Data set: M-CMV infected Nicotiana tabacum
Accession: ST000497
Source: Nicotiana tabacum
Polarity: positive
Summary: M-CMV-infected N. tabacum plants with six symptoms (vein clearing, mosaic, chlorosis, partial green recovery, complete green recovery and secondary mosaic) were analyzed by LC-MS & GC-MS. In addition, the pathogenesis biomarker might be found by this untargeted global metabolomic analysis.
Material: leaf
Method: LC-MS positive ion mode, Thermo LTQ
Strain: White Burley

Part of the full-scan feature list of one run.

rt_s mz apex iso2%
313 260.2 2.0e4 -
313 591.0 1.6e4 -
313 357.3 1.3e4 -
313 259.3 1.3e4 -
313 905.2 1.1e4 -
313 290.3 1.0e4 -
313 755.0 9.6e3 -
313 498.5 8.8e3 -
313 370.3 1.6e4 -
313 262.2 1.2e4 -
313 909.2 9.1e3 -
314 727.2 4.7e4 -
314 379.4 3.8e4 -
314 354.4 3.7e4 -
314 457.1 2.9e4 -
314 229.3 2.3e4 -
314 981.5 2.2e4 -
314 359.4 1.9e4 -
314 862.9 1.5e4 -
314 880.1 1.5e4 -
314 849.8 1.5e4 -
314 267.3 1.4e4 -
314 722.6 1.2e4 -
314 717.4 1.1e4 -
314 805.0 9.6e3 -
314 242.2 9.3e3 -
314 308.6 8.7e3 -
314 767.5 8.5e3 -
314 374.1 3.6e4 -
314 729.3 3.1e4 -
314 375.4 2.4e4 -
314 881.3 1.8e4 -
314 761.8 1.5e4 -
314 794.9 1.4e4 -
314 381.5 1.3e4 -
314 483.5 1.2e4 -
314 624.5 1.0e4 -
314 574.3 1.0e4 -
314 750.3 9.2e3 -
314 880.7 9.0e3 -
314 376.2 3.9e4 -
314 684.4 2.1e4 -
314 358.3 1.7e4 -
314 383.3 1.6e4 -
314 363.4 1.4e4 -
314 364.2 1.2e4 -
314 644.5 1.1e4 -
315 683.7 4.8e4 -
315 344.4 3.9e4 -
315 362.4 1.8e4 -
315 397.1 1.8e4 -
315 399.5 1.2e4 -
315 406.0 1.1e4 -
315 904.3 1.1e4 -
315 879.0 1.1e4 -
315 320.3 9.9e3 -
315 415.5 9.7e3 -
315 513.3 9.3e3 -
315 459.3 9.3e3 -
315 625.1 9.0e3 -
315 321.4 2.3e4 -
315 856.6 1.7e4 -
315 883.0 1.4e4 -
315 385.4 1.0e4 -
316 607.6 4.0e4 25
316 729.5 2.8e4 -
316 236.3 2.3e4 -
316 882.4 2.2e4 -
316 299.3 1.5e4 -
316 724.5 8.8e3 -
316 866.2 8.7e3 -
316 306.2 3.0e4 -
316 354.7 2.1e4 -
316 665.6 1.9e4 -
316 278.5 1.9e4 -
316 342.6 1.9e4 -
316 857.3 1.3e4 -
316 478.3 1.3e4 -
316 259.3 1.0e4 -
316 308.2 8.8e3 -
316 917.8 8.6e3 -
316 629.6 8.6e3 -
316 696.4 5.2e4 -
316 739.4 2.0e4 -
316 953.8 1.3e4 -
316 906.1 1.1e4 -
316 610.4 8.8e3 -
317 261.3 1.3e4 -
317 883.5 1.3e4 -
317 915.6 8.9e3 -
317 636.2 8.9e3 -
317 875.6 8.7e3 -
317 491.6 1.7e4 -
317 952.7 1.3e4 -
317 390.5 1.2e4 -
317 636.6 1.0e4 -
317 411.3 9.8e3 -
317 761.5 9.5e3 -
317 869.4 9.5e3 -
317 853.5 9.5e3 -
